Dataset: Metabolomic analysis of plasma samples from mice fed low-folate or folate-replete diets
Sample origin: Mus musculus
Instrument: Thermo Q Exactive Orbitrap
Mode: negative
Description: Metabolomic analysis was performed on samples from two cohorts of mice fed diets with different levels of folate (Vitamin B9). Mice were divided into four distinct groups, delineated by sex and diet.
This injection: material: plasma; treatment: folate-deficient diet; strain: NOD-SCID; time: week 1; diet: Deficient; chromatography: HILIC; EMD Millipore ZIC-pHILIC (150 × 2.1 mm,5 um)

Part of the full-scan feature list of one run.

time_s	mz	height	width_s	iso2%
936	206.047	7.2e4	199	-
941	76.970	4.3e5	357	-
941	95.980	1.7e5	30	-
944	194.940	1.1e5	190	-
944	195.906	5.3e4	162	-
944	118.942	4.5e4	16	-
944	396.866	4.5e4	29	-
945	260.874	2.4e5	18	-
945	484.881	4.9e4	22	-
947	406.904	1.9e5	123	15
947	282.856	1.0e5	17	-
947	254.982	9.2e4	15	-
947	335.903	5.6e4	52	-
947	370.870	4.6e4	102	-
947	234.915	4.1e4	15	-
949	336.899	1.7e5	139	-
950	158.926	7.9e4	19	-
952	292.892	2.1e5	125	-
952	95.980	1.8e5	67	-
952	272.884	6.3e4	158	-
952	340.841	4.2e4	19	-
953	318.859	1.4e5	19	-
954	94.993	1.2e5	51	-
955	135.945	3.5e4	162	-
958	78.959	4.5e4	5	-
961	293.892	4.8e4	125	-
965	328.926	1.5e5	186	-
966	158.944	3.3e4	196	-
969	398.826	3.8e4	15	-
971	198.955	1.6e5	210	-
972	94.993	1.3e5	5	-
972	286.913	3.4e4	83	-
973	90.972	1.3e5	321	-
973	78.959	4.2e4	11	-
973	74.994	3.7e4	206	-
975	886.560	1.2e5	47	-
975	194.869	7.6e4	146	-
975	208.935	6.6e4	104	-
976	194.906	3.2e5	165	-
976	125.900	1.2e5	56	-
977	214.833	4.5e4	115	-
978	167.058	7.7e4	318	-
980	465.306	4.4e4	30	-
983	143.108	2.7e5	39	-
986	156.944	1.6e5	190	-
986	310.903	1.3e5	112	-
986	380.864	3.8e4	181	-
987	233.925	1.1e5	135	-
987	314.887	9.6e4	165	-
987	414.847	5.1e4	146	-
988	392.865	5.8e4	158	-
990	114.936	8.2e4	56	-
990	78.959	3.7e4	13	-
993	197.959	4.9e4	181	-
997	143.108	2.6e5	19	-
1000	220.937	6.9e4	201	-
1000	78.959	4.0e4	28	-
1001	173.958	2.8e5	160	-
1009	156.955	6.8e4	189	-
1009	172.970	6.4e4	164	-
1010	122.968	1.3e5	147	-
1010	250.948	1.1e5	190	-
1011	174.955	2.0e5	152	-
1015	139.007	1.7e5	141	-
1016	140.966	4.7e4	187	-
1017	138.942	3.8e4	174	-
1020	234.922	8.1e4	135	-
1020	234.933	4.1e4	189	-
1021	143.108	2.6e5	15	-
1022	320.897	7.4e4	190	-
1026	174.963	4.4e4	143	-
1028	143.108	2.5e5	16	-
1028	170.997	1.5e5	134	-
1028	114.936	6.8e4	17	-
1029	155.947	1.4e5	163	-
1031	180.959	9.3e4	169	-
1031	290.030	3.8e4	123	-
1034	154.960	7.3e4	114	-
1034	212.835	4.0e4	106	-
1035	94.993	1.7e5	50	-
1037	354.880	4.5e4	53	-
1038	114.936	7.6e4	7	-
1043	436.829	3.4e4	92	-
1044	205.833	4.4e4	108	-
1045	222.916	1.1e5	186	-
1045	336.869	4.5e4	109	-
1046	143.108	2.5e5	7	-
1046	203.835	3.6e4	112	-
1046	260.929	3.4e4	72	-
1048	376.862	5.5e4	49	-
1050	116.960	4.3e4	232	-
1051	143.108	2.8e5	9	-
1051	360.889	3.8e4	58	-
1052	204.914	1.3e5	109	-
1052	254.920	7.5e4	137	-
1054	178.935	4.7e4	67	-
1056	244.906	1.2e5	56	-
1056	246.930	7.8e4	80	-
1056	262.908	7.2e4	58	-
1057	310.878	1.2e5	22	-
